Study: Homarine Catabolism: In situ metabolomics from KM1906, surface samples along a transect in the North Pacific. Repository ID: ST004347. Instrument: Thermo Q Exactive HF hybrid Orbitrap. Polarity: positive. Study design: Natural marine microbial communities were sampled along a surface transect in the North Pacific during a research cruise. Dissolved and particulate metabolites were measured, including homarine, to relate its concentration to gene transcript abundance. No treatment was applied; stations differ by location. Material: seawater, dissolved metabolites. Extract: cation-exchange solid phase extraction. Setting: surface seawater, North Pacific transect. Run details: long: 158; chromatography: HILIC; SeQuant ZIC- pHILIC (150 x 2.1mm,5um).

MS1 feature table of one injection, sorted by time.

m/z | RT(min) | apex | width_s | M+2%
156.991 | 7.10 | 2.4e4 | 89 | -
256.059 | 7.10 | 2.1e4 | 18 | -
80.948 | 7.10 | 2.1e4 | 28 | -
150.128 | 7.10 | 1.7e4 | 12 | -
244.118 | 7.10 | 1.6e4 | 5 | -
101.079 | 7.10 | 1.6e4 | 29 | -
152.071 | 7.12 | 3.3e4 | 27 | -
204.044 | 7.12 | 3.0e4 | 26 | -
144.077 | 7.12 | 2.4e4 | 27 | -
240.918 | 7.12 | 2.2e4 | 16 | -
126.128 | 7.12 | 2.0e4 | 25 | -
110.060 | 7.12 | 2.0e4 | 9 | -
160.097 | 7.12 | 1.8e4 | 18 | -
432.238 | 7.12 | 1.7e4 | 6 | -
134.033 | 7.13 | 5.3e4 | 24 | -
122.060 | 7.13 | 2.2e4 | 33 | -
145.097 | 7.13 | 2.2e4 | 29 | -
161.012 | 7.13 | 2.0e4 | 5 | -
114.055 | 7.13 | 1.7e4 | 7 | -
197.153 | 7.13 | 1.5e4 | 16 | -
300.885 | 7.15 | 3.0e4 | 26 | -
170.118 | 7.15 | 1.8e4 | 5 | -
212.033 | 7.16 | 3.9e4 | 31 | -
214.984 | 7.16 | 3.2e4 | 15 | -
187.126 | 7.16 | 3.0e4 | 87 | -
88.096 | 7.16 | 2.6e4 | 11 | -
93.070 | 7.16 | 1.6e4 | 15 | -
98.090 | 7.18 | 5.4e4 | 17 | -
469.938 | 7.18 | 2.5e4 | 45 | -
183.076 | 7.18 | 2.4e4 | 8 | -
242.223 | 7.18 | 2.3e4 | 27 | -
183.161 | 7.18 | 2.2e4 | 9 | -
140.082 | 7.18 | 1.9e4 | 13 | -
382.129 | 7.19 | 2.9e4 | 5 | -
208.181 | 7.19 | 2.5e4 | 50 | -
141.963 | 7.19 | 2.4e4 | 5 | -
136.062 | 7.19 | 1.9e4 | 27 | -
445.165 | 7.19 | 1.9e4 | 27 | -
176.092 | 7.19 | 1.9e4 | 39 | -
371.327 | 7.19 | 1.8e4 | 10 | -
148.097 | 7.21 | 4.5e4 | 23 | -
107.086 | 7.21 | 2.8e4 | 6 | -
239.128 | 7.21 | 2.3e4 | 35 | -
338.870 | 7.21 | 2.1e4 | 12 | -
330.264 | 7.21 | 2.0e4 | 9 | -
135.102 | 7.22 | 4.1e4 | 36 | -
304.248 | 7.22 | 2.7e4 | 17 | -
242.125 | 7.22 | 2.6e4 | 10 | -
124.008 | 7.22 | 1.8e4 | 10 | -
105.068 | 7.22 | 1.7e4 | 7 | -
208.118 | 7.24 | 2.7e4 | 13 | -
186.185 | 7.24 | 2.3e4 | 7 | -
108.927 | 7.24 | 2.0e4 | 9 | -
216.159 | 7.24 | 1.5e4 | 9 | -
164.092 | 7.25 | 2.9e4 | 27 | -
104.107 | 7.25 | 2.1e4 | 12 | -
240.918 | 7.27 | 3.4e4 | 7 | -
164.971 | 7.27 | 2.5e4 | 27 | -
181.122 | 7.27 | 2.4e4 | 8 | -
126.053 | 7.27 | 2.0e4 | 6 | -
123.041 | 7.28 | 2.5e4 | 16 | -
202.180 | 7.30 | 3.5e4 | 14 | -
342.107 | 7.30 | 2.4e4 | 18 | -
120.056 | 7.30 | 2.0e4 | 5 | -
312.040 | 7.31 | 6.7e4 | 231 | -
227.286 | 7.31 | 5.1e4 | 23 | -
103.087 | 7.31 | 5.0e4 | 134 | -
153.091 | 7.31 | 3.3e4 | 14 | -
77.039 | 7.31 | 3.0e4 | 5 | -
125.096 | 7.31 | 2.6e4 | 35 | -
68.050 | 7.31 | 2.2e4 | 20 | -
199.127 | 7.33 | 5.4e4 | 10 | -
90.916 | 7.33 | 3.4e4 | 16 | -
123.117 | 7.33 | 2.9e4 | 26 | -
100.937 | 7.34 | 7.4e4 | 18 | -
115.948 | 7.34 | 4.8e4 | 17 | -
193.095 | 7.34 | 4.0e4 | 67 | -
150.964 | 7.34 | 3.6e4 | 17 | -
162.985 | 7.34 | 3.0e4 | 8 | -
157.170 | 7.34 | 2.5e4 | 65 | -
145.995 | 7.34 | 2.3e4 | 19 | -
71.069 | 7.34 | 2.3e4 | 36 | -
136.994 | 7.36 | 5.2e4 | 14 | -
259.996 | 7.36 | 4.4e4 | 24 | -
187.126 | 7.36 | 3.5e4 | 37 | -
316.188 | 7.36 | 2.7e4 | 5 | -
141.963 | 7.36 | 2.7e4 | 9 | -
180.385 | 7.36 | 2.1e4 | 6 | -
106.948 | 7.36 | 2.1e4 | 5 | -
180.380 | 7.38 | 6.1e4 | 8 | -
181.646 | 7.38 | 5.6e4 | 8 | -
175.071 | 7.38 | 4.9e4 | 6 | -
353.936 | 7.38 | 3.8e4 | 6 | -
313.176 | 7.38 | 3.4e4 | 17 | -
104.968 | 7.38 | 3.4e4 | 17 | -
124.006 | 7.38 | 2.3e4 | 6 | -
183.161 | 7.38 | 2.3e4 | 11 | -
290.269 | 7.39 | 6.8e4 | 16 | -
227.283 | 7.39 | 4.4e4 | 14 | -
163.001 | 7.39 | 3.8e4 | 23 | -
108.927 | 7.39 | 3.7e4 | 10 | -
140.107 | 7.39 | 2.4e4 | 40 | -
116.127 | 7.41 | 2.5e4 | 105 | -
191.164 | 7.41 | 2.4e4 | 33 | -
151.050 | 7.41 | 2.2e4 | 8 | -
111.081 | 7.41 | 2.2e4 | 38 | -
239.064 | 7.42 | 3.8e4 | 15 | -
182.153 | 7.42 | 3.0e4 | 16 | -
135.011 | 7.42 | 2.8e4 | 10 | -
158.081 | 7.42 | 2.7e4 | 36 | -
136.022 | 7.44 | 7.6e4 | 25 | -
134.102 | 7.44 | 3.7e4 | 20 | -
147.080 | 7.44 | 3.6e4 | 16 | -
209.013 | 7.44 | 2.7e4 | 20 | -
240.918 | 7.44 | 2.2e4 | 5 | -
388.212 | 7.44 | 2.1e4 | 7 | -
110.060 | 7.45 | 2.3e4 | 5 | -
106.053 | 7.47 | 2.8e4 | 57 | -
142.004 | 7.47 | 2.4e4 | 8 | -
71.050 | 7.47 | 1.9e4 | 14 | -
354.051 | 7.48 | 7.1e4 | 258 | -
130.050 | 7.48 | 4.8e4 | 18 | -
354.099 | 7.48 | 4.4e4 | 26 | -
62.073 | 7.48 | 2.9e4 | 11 | -
118.420 | 7.48 | 2.7e4 | 7 | -
120.056 | 7.50 | 6.8e4 | 8 | -
85.077 | 7.50 | 6.7e4 | 143 | -
96.056 | 7.50 | 5.7e4 | 21 | -
86.097 | 7.50 | 5.6e4 | 34 | -
329.280 | 7.50 | 4.6e4 | 69 | -
228.232 | 7.50 | 4.6e4 | 64 | -
136.062 | 7.50 | 2.9e4 | 23 | -
244.118 | 7.50 | 2.8e4 | 4 | -
186.196 | 7.50 | 2.5e4 | 17 | -
175.071 | 7.50 | 2.2e4 | 7 | -
193.133 | 7.50 | 2.2e4 | 6 | -
98.061 | 7.50 | 2.2e4 | 30 | -
72.045 | 7.50 | 1.5e4 | 7 | -
111.044 | 7.51 | 5.3e4 | 8 | -
85.051 | 7.51 | 4.3e4 | 9 | -
141.066 | 7.51 | 4.2e4 | 25 | -
335.978 | 7.51 | 4.0e4 | 72 | -
256.166 | 7.51 | 3.8e4 | 11 | -
300.885 | 7.51 | 3.5e4 | 23 | -
125.082 | 7.51 | 3.3e4 | 14 | -
138.066 | 7.51 | 3.1e4 | 35 | -
213.093 | 7.51 | 2.7e4 | 41 | -
192.123 | 7.51 | 2.6e4 | 7 | -
137.057 | 7.51 | 2.5e4 | 8 | -
133.105 | 7.51 | 2.1e4 | 21 | -
105.034 | 7.51 | 1.8e4 | 9 | -
193.002 | 7.53 | 4.5e4 | 55 | -
234.185 | 7.53 | 3.9e4 | 252 | -
84.057 | 7.53 | 3.6e4 | 19 | -
112.087 | 7.53 | 3.5e4 | 40 | -
430.058 | 7.53 | 3.1e4 | 16 | -
98.090 | 7.53 | 3.0e4 | 7 | -
117.754 | 7.53 | 2.8e4 | 12 | -
324.217 | 7.53 | 2.6e4 | 29 | -
128.107 | 7.53 | 2.4e4 | 11 | -
262.144 | 7.53 | 1.9e4 | 28 | -
138.091 | 7.53 | 1.8e4 | 5 | -
176.139 | 7.54 | 5.6e4 | 21 | -
126.104 | 7.54 | 4.8e4 | 19 | -
77.039 | 7.54 | 3.4e4 | 28 | -
73.085 | 7.54 | 3.3e4 | 18 | -
420.332 | 7.54 | 2.7e4 | 53 | -
168.063 | 7.54 | 2.3e4 | 15 | -
289.248 | 7.54 | 2.3e4 | 24 | -
279.903 | 7.54 | 2.2e4 | 36 | -
183.169 | 7.54 | 1.7e4 | 29 | -
148.112 | 7.56 | 4.4e4 | 7 | -
355.368 | 7.56 | 3.3e4 | 21 | -
126.066 | 7.56 | 3.2e4 | 49 | -
101.079 | 7.56 | 2.9e4 | 6 | -
248.164 | 7.56 | 2.6e4 | 18 | -
116.053 | 7.56 | 2.2e4 | 18 | -
137.107 | 7.56 | 2.1e4 | 7 | -
105.067 | 7.56 | 2.0e4 | 16 | -
122.060 | 7.56 | 1.9e4 | 33 | -
73.040 | 7.56 | 1.8e4 | 10 | -
120.093 | 7.57 | 4.6e4 | 22 | -
93.045 | 7.57 | 2.9e4 | 51 | -
332.186 | 7.57 | 2.6e4 | 39 | -
186.185 | 7.57 | 2.5e4 | 31 | -
170.118 | 7.57 | 2.1e4 | 18 | -
164.971 | 7.57 | 2.0e4 | 37 | -
356.280 | 7.57 | 1.7e4 | 26 | -
107.061 | 7.59 | 4.3e4 | 18 | -
107.071 | 7.59 | 3.0e4 | 35 | -
240.918 | 7.59 | 2.4e4 | 32 | -
227.280 | 7.59 | 2.2e4 | 20 | -
243.055 | 7.59 | 2.2e4 | 55 | -
154.086 | 7.59 | 1.8e4 | 9 | -
187.108 | 7.59 | 1.7e4 | 7 | -
188.128 | 7.60 | 2.4e4 | 38 | -
211.097 | 7.60 | 2.0e4 | 58 | -
251.223 | 7.62 | 2.4e4 | 82 | -
135.055 | 7.62 | 2.0e4 | 21 | -
142.080 | 7.64 | 5.5e4 | 13 | -
